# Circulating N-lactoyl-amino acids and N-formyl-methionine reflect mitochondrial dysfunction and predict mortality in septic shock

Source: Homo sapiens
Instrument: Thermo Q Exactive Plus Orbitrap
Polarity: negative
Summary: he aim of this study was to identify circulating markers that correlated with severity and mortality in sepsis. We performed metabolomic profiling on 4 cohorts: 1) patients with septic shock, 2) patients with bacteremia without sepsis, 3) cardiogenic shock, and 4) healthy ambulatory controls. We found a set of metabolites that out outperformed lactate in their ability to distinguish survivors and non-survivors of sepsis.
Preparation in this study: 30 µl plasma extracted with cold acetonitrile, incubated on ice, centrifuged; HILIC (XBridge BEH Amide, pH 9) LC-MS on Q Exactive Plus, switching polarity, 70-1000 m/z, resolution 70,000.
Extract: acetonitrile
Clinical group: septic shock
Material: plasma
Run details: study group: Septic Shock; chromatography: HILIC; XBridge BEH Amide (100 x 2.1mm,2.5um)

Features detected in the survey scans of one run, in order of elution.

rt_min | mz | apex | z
1.45 | 312.823 | 8.4e5 | -
1.45 | 277.145 | 7.1e5 | -
1.45 | 573.453 | 5.7e5 | 1
1.45 | 296.231 | 5.2e5 | -
1.45 | 313.119 | 5.1e5 | -
1.45 | 309.280 | 4.8e5 | -
1.45 | 473.363 | 4.4e5 | -
1.45 | 225.060 | 4.0e5 | -
1.45 | 207.012 | 3.9e5 | -
1.45 | 341.270 | 3.7e5 | -
1.45 | 287.104 | 3.4e5 | -
1.45 | 577.484 | 3.1e5 | -
1.45 | 217.836 | 3.0e5 | -
1.45 | 248.973 | 2.5e5 | -
1.45 | 329.176 | 2.5e5 | -
1.45 | 283.228 | 2.3e5 | -
1.45 | 126.017 | 2.3e5 | -
1.45 | 223.134 | 2.1e5 | -
1.45 | 183.103 | 2.1e5 | -
1.45 | 172.991 | 1.9e5 | -
1.45 | 475.379 | 1.8e5 | -
1.45 | 581.240 | 1.8e5 | -
1.45 | 126.954 | 1.7e5 | -
1.45 | 114.936 | 1.6e5 | -
1.45 | 135.045 | 1.4e5 | -
1.45 | 547.437 | 1.4e5 | -
1.45 | 231.052 | 1.4e5 | -
1.45 | 74.025 | 1.3e5 | -
1.45 | 298.239 | 9.9e4 | -
1.47 | 73.030 | 8.6e5 | -
1.47 | 149.134 | 4.4e5 | -
1.47 | 419.208 | 3.7e5 | 1
1.47 | 285.244 | 2.9e5 | -
1.47 | 257.212 | 2.7e5 | -
1.47 | 579.225 | 2.0e5 | -
1.47 | 255.197 | 1.9e5 | -
1.47 | 338.270 | 1.9e5 | -
1.47 | 219.139 | 1.6e5 | -
1.47 | 707.137 | 1.5e5 | -
1.47 | 894.622 | 1.5e5 | -
1.47 | 447.348 | 1.4e5 | -
1.47 | 191.046 | 1.4e5 | -
1.47 | 310.239 | 1.2e5 | -
1.47 | 429.322 | 1.1e5 | -
1.49 | 205.123 | 7.2e5 | 1
1.49 | 137.020 | 6.3e5 | -
1.49 | 159.118 | 5.3e5 | -
1.49 | 265.181 | 4.4e5 | -
1.49 | 136.971 | 3.8e5 | -
1.49 | 209.118 | 3.7e5 | -
1.49 | 852.613 | 3.4e5 | 1
1.49 | 892.607 | 3.4e5 | -
1.49 | 826.598 | 3.2e5 | -
1.49 | 142.051 | 2.8e5 | -
1.49 | 824.582 | 2.1e5 | -
1.49 | 282.208 | 2.0e5 | -
1.49 | 301.238 | 1.9e5 | -
1.49 | 331.192 | 1.8e5 | -
1.49 | 137.043 | 1.7e5 | -
1.49 | 851.595 | 1.6e5 | -
1.49 | 309.171 | 1.6e5 | -
1.49 | 220.887 | 1.2e5 | -
1.51 | 236.105 | 4.6e5 | -
1.51 | 838.560 | 2.8e5 | 1
1.51 | 180.067 | 2.6e5 | -
1.51 | 173.072 | 2.0e5 | -
1.51 | 220.147 | 1.7e5 | -
1.51 | 482.295 | 1.7e5 | -
1.51 | 163.113 | 1.2e5 | -
1.51 | 847.561 | 1.2e5 | -
1.51 | 224.803 | 1.2e5 | -
1.51 | 140.035 | 1.1e5 | -
1.51 | 373.275 | 9.6e4 | -
1.53 | 595.495 | 7.4e5 | 1
1.53 | 748.528 | 6.6e5 | 1
1.53 | 151.053 | 5.6e5 | -
1.53 | 445.332 | 4.7e5 | 1
1.53 | 431.208 | 4.3e5 | -
1.53 | 746.513 | 3.9e5 | -
1.53 | 149.048 | 3.7e5 | -
1.53 | 823.561 | 3.3e5 | -
1.53 | 825.577 | 2.9e5 | -
1.53 | 827.595 | 2.9e5 | 1
1.53 | 191.108 | 2.9e5 | -
1.53 | 774.544 | 2.7e5 | -
1.53 | 368.281 | 2.1e5 | -
1.53 | 499.234 | 1.9e5 | -
1.53 | 772.529 | 1.8e5 | -
1.53 | 491.375 | 1.7e5 | -
1.53 | 134.025 | 1.7e5 | -
1.53 | 147.118 | 1.4e5 | -
1.53 | 152.986 | 1.3e5 | -
1.53 | 476.247 | 1.2e5 | -
1.53 | 166.051 | 9.7e4 | -
1.53 | 178.051 | 9.6e4 | -
1.53 | 137.903 | 7.3e4 | -
1.55 | 284.223 | 9.4e5 | -
1.55 | 799.561 | 9.4e5 | 1
1.55 | 738.508 | 8.1e5 | -
1.55 | 766.539 | 7.9e5 | 1
1.55 | 155.071 | 6.5e5 | -
1.55 | 764.521 | 6.1e5 | 1
1.55 | 722.513 | 5.3e5 | -
1.55 | 591.463 | 4.9e5 | 1
1.55 | 181.123 | 4.5e5 | -
1.55 | 814.561 | 4.2e5 | 1
1.55 | 750.544 | 4.1e5 | 1
1.55 | 740.524 | 3.9e5 | -
1.55 | 156.041 | 3.2e5 | -
1.55 | 519.406 | 3.0e5 | 1
1.55 | 517.390 | 2.3e5 | -
1.55 | 489.322 | 2.3e5 | -
1.55 | 227.165 | 2.2e5 | -
1.55 | 171.012 | 1.5e5 | -
1.55 | 443.317 | 1.4e5 | -
1.55 | 493.390 | 1.4e5 | -
1.55 | 557.221 | 1.4e5 | -
1.55 | 830.591 | 1.4e5 | -
1.55 | 545.421 | 1.3e5 | -
1.55 | 804.576 | 1.3e5 | -
1.55 | 108.046 | 1.2e5 | -
1.55 | 207.103 | 1.2e5 | -
1.55 | 589.448 | 8.3e4 | -
1.55 | 248.080 | 7.1e4 | -
1.55 | 288.226 | 6.9e4 | -
1.57 | 790.563 | 5.7e5 | 1
1.57 | 742.539 | 4.4e5 | 1
1.57 | 180.103 | 3.9e5 | -
1.57 | 714.508 | 3.7e5 | -
1.57 | 479.211 | 3.6e5 | -
1.57 | 232.059 | 2.9e5 | -
1.57 | 245.082 | 1.8e5 | -
1.57 | 225.124 | 1.7e5 | -
1.57 | 567.463 | 1.5e5 | -
1.57 | 419.317 | 1.1e5 | -
1.57 | 545.204 | 1.0e5 | -
1.57 | 195.103 | 8.0e4 | -
1.59 | 135.056 | 7.4e5 | -
1.59 | 315.254 | 6.1e5 | -
1.59 | 313.239 | 4.8e5 | -
1.59 | 279.614 | 4.7e5 | 2
1.59 | 156.067 | 4.3e5 | -
1.59 | 801.576 | 3.0e5 | 1
1.59 | 227.997 | 3.0e5 | -
1.59 | 539.432 | 2.6e5 | -
1.59 | 229.181 | 2.2e5 | -
1.59 | 489.359 | 2.1e5 | -
1.59 | 565.447 | 2.0e5 | -
1.59 | 467.374 | 1.7e5 | -
1.59 | 255.114 | 1.5e5 | -
1.59 | 465.359 | 1.4e5 | -
1.59 | 120.045 | 1.2e5 | -
1.59 | 123.902 | 1.2e5 | -
1.59 | 511.401 | 1.1e5 | -
1.59 | 793.580 | 8.8e4 | -
1.59 | 247.073 | 8.6e4 | -
1.59 | 439.343 | 8.3e4 | -
1.59 | 455.247 | 8.3e4 | -
1.61 | 163.040 | 9.2e5 | -
1.61 | 98.025 | 9.0e5 | -
1.61 | 509.289 | 8.1e5 | -
1.61 | 221.082 | 7.4e5 | -
1.61 | 183.103 | 5.8e5 | -
1.61 | 173.061 | 5.5e5 | -
1.61 | 121.102 | 5.3e5 | -
1.61 | 229.087 | 5.2e5 | -
1.61 | 311.223 | 5.1e5 | -
1.61 | 181.087 | 4.9e5 | -
1.61 | 361.202 | 4.5e5 | -
1.61 | 759.566 | 4.3e5 | 1
1.61 | 82.954 | 4.0e5 | -
1.61 | 861.550 | 3.9e5 | -
1.61 | 163.076 | 3.9e5 | -
1.61 | 287.223 | 3.9e5 | -
1.61 | 496.274 | 3.8e5 | -
1.61 | 445.296 | 3.4e5 | -
1.61 | 431.317 | 3.3e5 | -
1.61 | 404.208 | 3.1e5 | -
1.61 | 175.076 | 2.8e5 | -
1.61 | 535.401 | 2.8e5 | -
1.61 | 857.518 | 2.8e5 | -
1.61 | 509.385 | 2.7e5 | -
1.61 | 285.207 | 2.7e5 | -
1.61 | 137.097 | 2.5e5 | -
1.61 | 501.301 | 2.4e5 | -
1.61 | 733.550 | 2.4e5 | -
1.61 | 463.343 | 2.3e5 | -
1.61 | 443.175 | 2.1e5 | -
1.61 | 135.082 | 2.1e5 | -
1.61 | 429.195 | 2.0e5 | -
1.61 | 189.096 | 1.9e5 | -
1.61 | 128.035 | 1.7e5 | -
1.61 | 461.328 | 1.7e5 | -
1.61 | 325.202 | 1.6e5 | -
1.61 | 127.051 | 1.6e5 | -
1.61 | 247.155 | 1.3e5 | -
1.61 | 193.062 | 1.3e5 | -
1.61 | 329.234 | 1.2e5 | -
1.61 | 437.327 | 1.1e5 | -
1.61 | 265.075 | 1.1e5 | -
